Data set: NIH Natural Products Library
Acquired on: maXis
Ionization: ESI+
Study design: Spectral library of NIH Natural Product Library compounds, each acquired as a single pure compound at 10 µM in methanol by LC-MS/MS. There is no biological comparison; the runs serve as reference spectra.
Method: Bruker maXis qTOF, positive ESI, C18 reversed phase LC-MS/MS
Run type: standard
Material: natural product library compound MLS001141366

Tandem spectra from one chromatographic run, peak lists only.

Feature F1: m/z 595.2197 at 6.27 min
111.0452  100, 171.0571  57, 184.1401  54, 215.0870  62, 243.1146  84,
259.1173  55, 331.1724  82, 332.1802  59, 345.7764  56, 371.1669  56,
509.2683  83, 520.3225  71, 587.1418  54, 587.8413  57

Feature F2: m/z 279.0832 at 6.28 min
98.0961  4, 121.0260  26, 122.0297  5, 149.0241  100, 150.0277  16,
167.0373  5, 194.0853  7, 214.0142  5, 237.1460  5, 251.8675  6

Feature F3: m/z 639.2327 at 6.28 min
111.0452  68, 127.0400  86, 135.0103  80, 140.0775  66, 151.0270  100,
156.0752  68, 170.0863  70, 287.1486  73, 289.0678  71, 301.1258  73,
365.1251  66, 595.7670  77, 599.0067  89, 634.7719  71

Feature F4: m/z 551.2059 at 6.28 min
142.0607  53, 150.9732  48, 185.9649  46, 187.0902  52, 199.0955  47,
259.1237  50, 278.9320  48, 425.2085  86, 464.1866  46, 465.2473  100,
466.2455  56, 479.3201  50, 493.2897  49, 534.6707  57

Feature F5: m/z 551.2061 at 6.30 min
111.0417  67, 119.9565  54, 135.0034  56, 142.0510  60, 143.0559  61,
145.1037  74, 188.0606  56, 199.0952  72, 215.0987  65, 287.1440  56,
304.1443  59, 425.2178  63, 465.2407  100, 466.2453  68

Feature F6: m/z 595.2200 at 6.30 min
111.0389  79, 124.1206  74, 218.0745  81, 227.9383  100, 243.1167  79,
252.0381  94, 274.9510  89, 318.1332  94, 318.2255  77, 331.1641  77,
376.2023  89, 433.1885  74, 449.9753  87, 573.5543  74

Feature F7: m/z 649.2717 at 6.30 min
220.9318  49, 238.0264  44, 258.7491  46, 284.1250  46, 312.2572  35,
319.1741  44, 347.9300  39, 371.1619  100, 387.1787  34, 397.1817  35,
553.7382  52, 639.6955  35, 640.3652  41, 646.8937  36

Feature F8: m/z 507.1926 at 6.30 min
112.0487  88, 127.0422  91, 142.0583  81, 171.0584  73, 243.1260  70,
251.1794  70, 283.1962  89, 284.9640  84, 296.9642  89, 369.0757  73,
387.3158  72, 421.2174  100, 422.2073  70, 429.3035  72

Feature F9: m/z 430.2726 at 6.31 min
102.0914  31, 141.1276  39, 213.0777  36, 225.1077  41, 227.9443  32,
238.1278  37, 261.9668  34, 310.1786  30, 311.2902  100, 312.2607  32,
312.2997  99, 313.2913  30, 325.3299  29, 326.8753  41

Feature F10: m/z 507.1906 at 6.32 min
127.0310  65, 142.0631  92, 155.0648  95, 157.0040  78, 173.0843  97,
220.0599  65, 227.1307  65, 259.8514  65, 260.1403  73, 263.2633  71,
323.7630  76, 358.0933  100, 499.3285  71, 505.3326  70

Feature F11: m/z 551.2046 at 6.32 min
111.0431  83, 164.9142  90, 177.1163  92, 188.0605  83, 200.0951  88,
227.1217  77, 234.0514  77, 248.0601  100, 277.1730  81, 280.8665  79,
331.1785  85, 432.1286  90, 513.2689  96, 548.3782  94

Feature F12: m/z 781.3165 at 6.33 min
107.9671  52, 128.1505  51, 133.9831  51, 255.8634  53, 330.9757  49,
371.1570  100, 389.1234  43, 432.7743  66, 439.1989  54, 442.9775  46,
447.9131  77, 609.1910  46, 740.4051  47, 770.7662  61

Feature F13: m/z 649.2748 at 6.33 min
105.0709  56, 148.9625  60, 171.9498  88, 178.1561  60, 268.2631  84,
309.9508  58, 357.1373  68, 371.1546  56, 372.1599  72, 376.8742  76,
479.1631  56, 485.8694  58, 504.5364  100, 565.1202  74

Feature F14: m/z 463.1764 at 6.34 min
127.0347  93, 207.8546  57, 215.0869  58, 216.0961  66, 228.1486  63,
245.0787  61, 274.9013  52, 329.2147  79, 337.1523  55, 364.1711  64,
385.2811  70, 385.3067  100, 401.1622  73, 417.2002  52

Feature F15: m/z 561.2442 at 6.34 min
241.9233  47, 296.8510  75, 313.8911  90, 342.3431  53, 371.1613  83,
407.1314  60, 416.1074  70, 423.9019  72, 493.6521  53, 517.8737  42,
524.1109  45, 535.8769  62, 558.8264  100, 559.3894  62

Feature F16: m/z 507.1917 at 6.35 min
155.0723  50, 156.9466  62, 191.0445  44, 215.0344  55, 218.2626  50,
231.0618  52, 239.0669  55, 243.1210  44, 246.0954  48, 272.3269  48,
284.2756  46, 371.1576  100, 373.1588  50, 429.3081  44

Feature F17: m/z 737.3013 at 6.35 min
121.0663  40, 134.9964  51, 172.9639  39, 226.9537  56, 304.9604  42,
343.1205  49, 354.8729  43, 371.1615  100, 387.1668  46, 476.0749  35,
554.7969  37, 694.0187  35, 702.1799  52, 735.4764  71

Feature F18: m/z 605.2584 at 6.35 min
128.9561  94, 189.0416  70, 195.1180  78, 221.1329  78, 226.9507  83,
227.1187  57, 232.8958  59, 351.2790  59, 387.1316  65, 418.9867  65,
453.2572  80, 472.9145  100, 584.9831  76, 603.3105  78

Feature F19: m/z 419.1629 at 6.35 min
112.0563  84, 155.0698  72, 184.2319  48, 187.8122  88, 193.0634  46,
212.1490  76, 217.9481  88, 227.1971  72, 233.2269  100, 252.0791  66,
275.9550  80, 292.1275  54, 293.1298  90, 340.3575  92

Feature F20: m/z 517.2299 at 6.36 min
145.0149  73, 206.0764  79, 207.0533  100, 257.8628  79, 349.1633  79,
349.1873  65, 368.1120  79, 371.1611  75, 373.8895  65, 381.8902  71,
444.8307  60, 481.1516  86, 513.4310  69, 515.3494  79

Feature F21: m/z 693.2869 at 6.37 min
107.9670  73, 179.0710  69, 203.0619  71, 303.1765  50, 303.7693  63,
311.3081  79, 320.8758  77, 371.1550  100, 422.8534  51, 491.8670  57,
528.0594  67, 645.1127  59, 672.4197  64, 690.9965  64

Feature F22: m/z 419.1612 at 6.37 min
119.0665  8, 127.0376  77, 146.9362  100, 170.0239  60, 221.0559  63,
227.1936  63, 289.7545  52, 331.2109  88, 335.2910  63, 359.2427  70,
373.2893  88, 411.1690  52, 413.1610  8

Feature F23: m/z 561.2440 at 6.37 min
148.0335  72, 148.9575  83, 197.9751  81, 201.8245  56, 203.8483  69,
283.2462  59, 347.8332  57, 356.9416  70, 357.1296  100, 365.1476  83,
401.2095  61, 465.1424  72, 485.8780  61, 487.3268  76

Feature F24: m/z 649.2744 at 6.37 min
121.0685  65, 158.9676  49, 226.9508  53, 264.8965  47, 267.8589  63,
371.1729  100, 372.1674  47, 419.2310  56, 429.1176  60, 463.8519  52,
525.7386  52, 544.7915  49, 569.9894  48, 582.9725  56

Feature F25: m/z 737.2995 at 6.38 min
135.0148  69, 184.2075  100, 243.9520  94, 343.8802  73, 357.1296  73,
363.0096  63, 371.1722  90, 372.1520  77, 381.8669  63, 445.1540  63,
460.9032  79, 545.8930  71, 613.9846  69, 735.4956  75

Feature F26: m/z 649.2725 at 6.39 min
129.9887  63, 180.8866  66, 196.9347  82, 281.1299  100, 371.1599  89,
372.1674  66, 373.1609  82, 448.7220  88, 465.9159  64, 491.0773  88,
545.3817  80, 594.1452  71, 646.4732  66, 649.2645  91

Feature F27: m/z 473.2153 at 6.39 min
140.9763  69, 164.1024  100, 195.1124  90, 252.9013  69, 269.9868  67,
285.1284  81, 318.2679  86, 335.0469  90, 335.1416  71, 385.1603  76,
398.9445  69, 441.8429  69, 443.9203  67, 453.9904  62

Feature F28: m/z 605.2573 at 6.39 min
119.0969  100, 152.8177  83, 205.1005  72, 325.2005  60, 357.1635  60,
371.7758  66, 394.9435  59, 478.9016  69, 542.9211  62, 560.0642  71,
579.7957  74, 580.9080  72, 592.6423  57, 597.7454  60

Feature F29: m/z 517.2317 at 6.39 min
166.0534  46, 238.1061  54, 278.9551  55, 299.3180  62, 339.0405  55,
344.8442  50, 371.1540  62, 393.1815  80, 411.2982  95, 419.1985  54,
447.2771  84, 457.2785  55, 476.2962  57, 488.2631  100

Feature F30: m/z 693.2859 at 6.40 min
158.9656  100, 346.8985  72, 357.1672  88, 359.2389  62, 371.1594  88,
372.1789  82, 373.1635  82, 378.2856  72, 389.1665  70, 394.8012  74,
458.8844  64, 482.8076  64, 599.4935  80, 629.9319  70

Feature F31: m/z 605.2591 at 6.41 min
194.8285  69, 294.9917  50, 315.2923  52, 371.1520  60, 372.1619  75,
386.8612  85, 439.2278  60, 477.8219  50, 497.8483  69, 525.9530  58,
551.7256  100, 570.5881  81, 600.0247  83, 603.4030  77

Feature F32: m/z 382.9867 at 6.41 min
97.0474  13, 105.0300  11, 124.9644  14, 142.0037  14, 178.9970  56,
197.0113  11, 198.0114  11, 217.0146  11, 217.2463  12, 280.8296  12,
281.0424  100, 282.0493  31, 283.0417  11, 292.2260  11

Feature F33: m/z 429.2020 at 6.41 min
118.9210  50, 136.1248  54, 202.8889  57, 235.1456  51, 245.1471  39,
284.8831  46, 311.2979  100, 313.2988  50, 324.3288  36, 325.3368  35,
349.2823  48, 371.1584  41, 372.1519  33, 427.6511  35

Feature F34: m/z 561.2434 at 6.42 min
174.9535  64, 203.7914  85, 207.0575  75, 248.7971  59, 293.1624  66,
315.2004  92, 331.9756  76, 341.2354  71, 364.2582  63, 371.2042  100,
375.9742  93, 425.7517  64, 452.3634  68, 479.2195  66

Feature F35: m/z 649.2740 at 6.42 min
121.1013  69, 151.9627  56, 158.9701  100, 169.9201  63, 226.9566  90,
297.0943  77, 322.7537  71, 367.3148  60, 367.7688  77, 382.9604  63,
533.3043  69, 565.1388  58, 603.4128  74, 647.4424  97

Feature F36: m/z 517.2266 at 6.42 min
128.9560  93, 129.9864  80, 130.9708  100, 192.0056  93, 207.0260  83,
215.1102  83, 235.0144  87, 371.1736  67, 406.1960  72, 407.2275  98,
429.0928  91, 438.9067  87, 453.9479  91, 461.0954  100

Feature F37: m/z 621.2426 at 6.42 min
142.9420  35, 200.9489  37, 219.0365  43, 254.1371  39, 259.0754  32,
297.8735  35, 341.9969  35, 371.1557  85, 403.2012  33, 440.3547  41,
489.1033  40, 515.3538  33, 619.3010  37, 619.4291  100

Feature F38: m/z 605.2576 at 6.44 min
102.0672  57, 177.1321  84, 226.9537  59, 284.2654  61, 290.9008  66,
301.1319  77, 308.0999  72, 323.9205  69, 339.1688  100, 341.2465  61,
373.9934  56, 430.0829  64, 565.1390  59, 600.9954  70

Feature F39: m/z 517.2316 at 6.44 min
117.0942  100, 158.9601  75, 164.8860  62, 244.8917  89, 307.1748  89,
336.7905  89, 371.1600  75, 383.2060  64, 397.3758  70, 424.4593  81,
450.1566  62, 474.0576  68, 474.2007  58, 513.6611  72

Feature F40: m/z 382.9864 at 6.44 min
95.0850  16, 109.1199  13, 142.1318  14, 151.0000  15, 165.0496  12,
174.9562  14, 179.0000  15, 179.9964  13, 244.0359  15, 281.0437  100,
281.0966  10, 282.0496  13, 297.2762  12, 340.8239  18

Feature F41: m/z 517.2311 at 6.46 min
157.2035  60, 159.8949  81, 227.1366  57, 286.1880  61, 299.1252  59,
392.0036  56, 398.3166  69, 415.7135  61, 442.2278  83, 452.6640  69,
482.7857  74, 507.3027  76, 508.1502  70, 515.2364  100

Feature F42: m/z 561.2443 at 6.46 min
133.0815  72, 164.8528  72, 186.0896  50, 295.8401  88, 339.1651  52,
339.1907  60, 341.1619  100, 364.8929  70, 367.6696  62, 402.7498  62,
461.2793  88, 546.4046  70, 555.4109  56, 559.3155  82

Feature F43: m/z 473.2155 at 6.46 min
116.0498  59, 143.0822  77, 155.0177  100, 177.9940  91, 196.9375  67,
209.9486  56, 241.2118  59, 249.1394  66, 331.1602  55, 333.1297  62,
369.1442  72, 405.1578  58, 410.7413  62, 469.3762  67

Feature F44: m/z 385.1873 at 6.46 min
145.0628  36, 147.0448  33, 157.0762  33, 169.0107  27, 169.9279  26,
177.0394  34, 196.1339  33, 213.0688  39, 281.0453  100, 282.0483  46,
320.3127  35, 346.3982  40, 383.0905  67, 383.1747  44

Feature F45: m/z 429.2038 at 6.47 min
103.9497  73, 132.9805  49, 226.9506  50, 228.2267  49, 229.1115  49,
233.0232  63, 250.0954  74, 288.1104  50, 311.2912  100, 312.2921  71,
313.3058  41, 342.9656  57, 394.7576  47, 424.8816  54

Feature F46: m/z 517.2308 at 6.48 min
154.9558  74, 185.9214  100, 201.0336  96, 249.1238  83, 257.1092  83,
311.2906  79, 371.1354  62, 371.8834  62, 415.1782  83, 429.2621  96,
449.1691  62, 451.1284  87, 455.1064  62, 492.2380  79

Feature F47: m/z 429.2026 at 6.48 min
106.9849  39, 107.0837  41, 135.1143  49, 177.1321  46, 220.1396  43,
237.8882  38, 251.2361  34, 311.2928  100, 312.2887  57, 324.3254  40,
371.1594  97, 388.2366  59, 405.4585  35, 427.3221  41

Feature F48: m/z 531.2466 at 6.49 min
120.9875  75, 251.1856  69, 261.1041  50, 289.1620  47, 315.1476  61,
323.9850  64, 371.1671  47, 383.1632  100, 429.1466  46, 463.1964  46,
471.6990  76, 487.3401  67, 528.6405  90, 529.3752  54

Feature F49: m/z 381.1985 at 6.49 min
161.0623  50, 172.1220  60, 178.9965  37, 213.0544  36, 265.1817  10,
281.0439  100, 282.0417  42, 289.0977  46, 323.1974  24, 324.3182  38,
355.0865  29

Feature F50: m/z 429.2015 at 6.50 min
95.0871  70, 98.9844  70, 146.0571  69, 227.8183  70, 233.1542  59,
273.9389  64, 311.2981  100, 312.3066  64, 369.3358  84, 408.2650  66,
413.4933  61, 423.6605  69, 425.3130  73, 427.2402  78

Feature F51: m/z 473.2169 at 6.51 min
184.8863  84, 188.0033  66, 190.9346  89, 264.1361  100, 293.0299  77,
321.3612  57, 351.1264  91, 375.0183  82, 387.1358  55, 424.0416  93,
426.0604  80, 454.3557  80, 460.1606  73, 471.5093  61

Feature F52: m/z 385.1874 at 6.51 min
104.8528  85, 107.9692  79, 134.1031  87, 145.0175  77, 197.0076  85,
201.0253  100, 215.0492  89, 251.0818  94, 253.7220  91, 257.2275  85,
281.0334  100, 283.0423  87, 357.2579  85, 383.0854  81

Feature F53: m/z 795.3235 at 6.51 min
158.9628  79, 217.0853  73, 230.0406  63, 243.9367  87, 268.7981  68,
293.1560  71, 348.0972  64, 356.1716  71, 378.1428  75, 393.3082  93,
430.2403  66, 536.0201  71, 570.7981  100, 590.3245  77

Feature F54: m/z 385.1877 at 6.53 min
120.0458  63, 144.1606  53, 159.0680  98, 217.1085  82, 233.0779  70,
281.0473  68, 296.3641  57, 312.1339  92, 323.8201  63, 343.1278  68,
362.1002  50, 365.9886  100, 381.6880  52, 383.0657  62

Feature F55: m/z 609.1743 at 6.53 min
135.0056  73, 282.2790  77, 311.3046  82, 353.2063  64, 371.1660  79,
411.1448  80, 441.1528  62, 451.2466  100, 486.1412  77, 509.0075  70,
548.5701  89, 568.8069  66, 605.4495  77, 606.3964  100

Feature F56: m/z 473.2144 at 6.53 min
229.9769  83, 233.1630  63, 270.1700  13, 287.0776  25, 290.0866  100,
290.9754  63, 296.0284  77, 412.2311  92, 427.7088  90, 437.8067  42,
454.1388  10, 455.4418  35, 471.3229  67

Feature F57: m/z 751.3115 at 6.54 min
177.1162  67, 216.9179  70, 221.9623  62, 235.0480  72, 339.1623  68,
371.1602  67, 444.8139  88, 453.2952  100, 457.0913  67, 516.7690  65,
570.5883  67, 644.8650  83, 660.0242  83, 661.2109  72

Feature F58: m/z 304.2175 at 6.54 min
99.0080  60, 212.2446  100, 212.8655  51, 213.1851  49, 213.2403  38,
246.3077  50

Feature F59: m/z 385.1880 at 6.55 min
176.0767  63, 178.9963  67, 224.9909  47, 225.8276  75, 260.0501  61,
281.0363  65, 282.0484  79, 285.7840  60, 308.9771  72, 317.1857  100,
320.3232  95, 329.8972  95, 344.2308  77, 383.0883  82

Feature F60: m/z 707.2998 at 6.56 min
171.8270  74, 191.0360  82, 215.1189  79, 227.9531  73, 300.0038  82,
321.1537  68, 361.0706  66, 379.2111  82, 379.8702  81, 513.8096  74,
525.2729  77, 528.1597  65, 611.0978  100, 665.4703  77

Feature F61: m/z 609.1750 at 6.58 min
210.2140  75, 233.0596  100, 273.2504  67, 293.1998  81, 309.2047  77,
322.2497  84, 347.0059  70, 363.9467  77, 371.1505  70, 385.0196  61,
412.9546  61, 606.4261  61, 607.3400  67, 607.4049  61

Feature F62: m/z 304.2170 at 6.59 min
212.2370  100, 234.1121  35, 267.0483  51

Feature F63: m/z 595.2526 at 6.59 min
124.9422  27, 128.9447  26, 155.0251  28, 298.2411  25, 309.2010  100,
310.2075  39, 311.2132  26, 312.0740  31, 364.3113  31, 371.1658  33,
372.1711  26, 410.1848  30, 575.4810  26, 592.3799  29

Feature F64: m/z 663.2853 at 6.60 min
119.0903  62, 121.0158  71, 158.9725  62, 175.0350  83, 222.8941  69,
226.9505  66, 274.8878  76, 371.1703  78, 397.0780  62, 529.7846  74,
549.4837  64, 552.3286  62, 587.1555  100, 648.0424  60

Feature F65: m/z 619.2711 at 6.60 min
236.8392  100, 240.9428  74, 284.8628  80, 302.1583  81, 340.3461  76,
360.8966  85, 429.1214  65, 437.2359  67, 477.2259  70, 514.9786  81,
522.3258  81, 523.6184  74, 526.4595  81, 551.2767  83

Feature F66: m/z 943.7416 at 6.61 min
147.9562  90, 258.0704  76, 265.9695  67, 277.9254  75, 357.1444  63,
372.1594  65, 379.9128  73, 381.3029  100, 430.9002  65, 441.8383  94,
454.8046  76, 592.1138  73, 734.1086  80, 790.1080  78

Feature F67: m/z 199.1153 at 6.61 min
111.1143  38, 156.9614  43, 160.9510  37, 162.9290  13, 170.0938  100

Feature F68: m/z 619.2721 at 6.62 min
133.0975  56, 135.0008  75, 158.9725  100, 183.0988  47, 218.9421  58,
318.7685  51, 337.3529  43, 385.1405  46, 437.2111  48, 437.2386  46,
445.6871  54, 497.3108  49, 560.6008  52, 595.7953  56

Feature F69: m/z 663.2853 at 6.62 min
238.2103  67, 283.2604  71, 301.0661  59, 311.2552  59, 340.7831  69,
353.2247  100, 365.1246  76, 385.1678  74, 471.6899  76, 509.0251  83,
547.1861  60, 597.5844  84, 598.0564  67, 612.6534  84

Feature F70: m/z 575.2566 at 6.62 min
109.1011  38, 149.0279  50, 173.0736  44, 185.1567  51, 273.1911  40,
288.9215  33, 328.2977  44, 371.1542  100, 373.1968  46, 387.1781  35,
433.2003  35, 466.8870  41, 567.5446  33, 572.6958  48

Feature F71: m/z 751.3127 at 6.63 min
104.9341  69, 123.9342  83, 261.9536  96, 316.1869  83, 369.8287  98,
372.1287  100, 407.3358  69, 502.8608  78, 504.0219  81, 536.8397  91,
545.3348  67, 577.9613  81, 664.4694  72, 713.2288  67

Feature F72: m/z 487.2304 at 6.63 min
156.1297  90, 163.0739  82, 184.9293  62, 229.1023  100, 250.9047  76,
282.0314  58, 339.9643  68, 387.1507  78, 403.2249  56, 419.1819  60,
420.1808  22, 422.3294  70

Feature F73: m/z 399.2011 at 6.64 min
156.0402  52, 168.0882  68, 185.0782  80, 204.1040  65, 283.2632  100,
299.1594  77, 311.2833  60, 311.3184  73, 381.2174  38

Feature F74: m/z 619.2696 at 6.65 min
105.9929  91, 158.9626  98, 177.0579  82, 196.0921  64, 240.9212  100,
253.8738  71, 260.0855  65, 265.9502  80, 275.1685  71, 313.1895  67,
315.9287  60, 459.1401  80, 577.4592  65, 584.3763  65

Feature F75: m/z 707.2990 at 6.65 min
165.9303  64, 216.9137  71, 226.8876  69, 228.0553  71, 371.1543  100,
402.4382  67, 406.7577  85, 418.8108  61, 427.2272  71, 445.5067  77,
500.7522  100, 583.2991  69, 595.0623  61, 704.2853  84

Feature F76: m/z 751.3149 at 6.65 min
111.0409  79, 224.9611  85, 280.9630  73, 314.9213  58, 348.8806  75,
351.8871  85, 371.1927  92, 403.1931  75, 410.9268  77, 460.8775  85,
487.9463  63, 530.1651  75, 608.8074  100, 749.5251  77

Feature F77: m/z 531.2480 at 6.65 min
104.9982  100, 123.1158  74, 129.9909  76, 179.0683  100, 195.0817  80,
212.0184  82, 246.1203  88, 250.1731  90, 342.2692  98, 349.1893  78,
350.1718  90, 386.0943  70, 462.3484  84, 465.2072  88

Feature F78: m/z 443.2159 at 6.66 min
118.0783  100, 120.9874  48, 150.9853  60, 199.1276  91, 265.0130  54,
284.2687  58, 285.0544  51, 296.1996  57, 309.7754  54, 311.2834  65,
341.2574  66, 357.1483  54, 419.1617  52, 441.3116  68

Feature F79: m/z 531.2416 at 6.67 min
105.0040  63, 107.9711  61, 155.0697  74, 166.9343  84, 268.9185  66,
269.6992  58, 284.9436  59, 349.1732  100, 350.2166  59, 358.8467  58,
386.2509  58, 399.2705  59, 489.1562  63, 522.5263  55

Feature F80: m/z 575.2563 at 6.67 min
224.9313  77, 239.0929  100, 260.8147  53, 291.9506  77, 319.1988  70,
339.8839  98, 375.8238  83, 388.2365  53, 409.1738  77, 428.8621  60,
430.1201  57, 490.3674  57, 555.1765  70, 573.3581  85

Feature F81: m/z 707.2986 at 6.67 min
109.0949  69, 226.9575  64, 230.7472  30, 297.0909  39, 323.1722  47,
334.8866  34, 358.1571  40, 371.1661  100, 510.2251  37, 595.7569  37,
631.0613  35, 640.9944  65, 692.6454  56, 704.7767  31

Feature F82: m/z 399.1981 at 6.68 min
107.0858  100, 129.0623  78, 139.0123  98, 160.0057  98, 243.1227  100,
283.2630  72, 297.2899  76, 351.2341  76, 352.1411  44, 359.1406  98,
365.1248  78

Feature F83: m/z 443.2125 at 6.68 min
107.9649  71, 311.2765  92, 330.8814  100, 353.0754  51, 441.3577  71

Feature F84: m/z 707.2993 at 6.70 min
107.9649  75, 134.9893  69, 216.9179  53, 228.1245  56, 247.0954  55,
275.0266  75, 301.2113  73, 311.0483  50, 357.1671  95, 371.1511  52,
428.8002  69, 449.8778  50, 550.7958  59, 662.4500  100

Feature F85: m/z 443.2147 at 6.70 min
106.9416  100, 167.0114  60, 196.0002  60, 218.8362  88, 252.0916  98,
254.8832  83, 278.7556  60, 279.1645  100, 292.2022  58, 386.1921  63,
394.2319  46, 409.0965  44, 417.1512  81, 441.2943  67

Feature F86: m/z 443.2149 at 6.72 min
116.9542  87, 132.9874  69, 136.8525  29, 142.8825  73, 196.1311  48,
269.0685  52, 298.0761  52, 311.7505  69, 329.3119  56, 386.1724  79,
403.9527  58, 423.6926  100, 428.8865  17, 440.7389  77

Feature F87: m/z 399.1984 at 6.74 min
95.0830  100, 130.1589  92, 170.0653  82, 184.8941  82, 187.1117  76,
193.9187  44, 222.0125  84, 258.2975  88, 298.0005  76, 311.1218  58,
372.1518  68, 372.2132  60, 384.1569  74, 393.2641  22

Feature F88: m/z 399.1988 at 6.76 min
101.0202  80, 111.0660  11, 187.1471  100, 282.7840  57, 283.2594  93,
284.2719  70, 396.4438  66

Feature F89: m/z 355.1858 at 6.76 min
105.0667  100, 184.1074  56, 184.8860  70, 251.1633  78, 267.2695  67,
320.9718  54

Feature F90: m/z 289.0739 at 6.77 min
112.9597  30, 146.1170  31, 177.1081  33, 190.1211  21, 199.0237  19,
200.0245  100, 236.8699  18, 272.1625  8

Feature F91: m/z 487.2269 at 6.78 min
107.9669  59, 131.0231  53, 135.0471  49, 217.1259  54, 222.1044  59,
265.9695  51, 365.1436  64, 381.9832  54, 383.1588  45, 385.6914  49,
430.7556  51, 465.4001  67, 483.1571  61, 485.1058  100
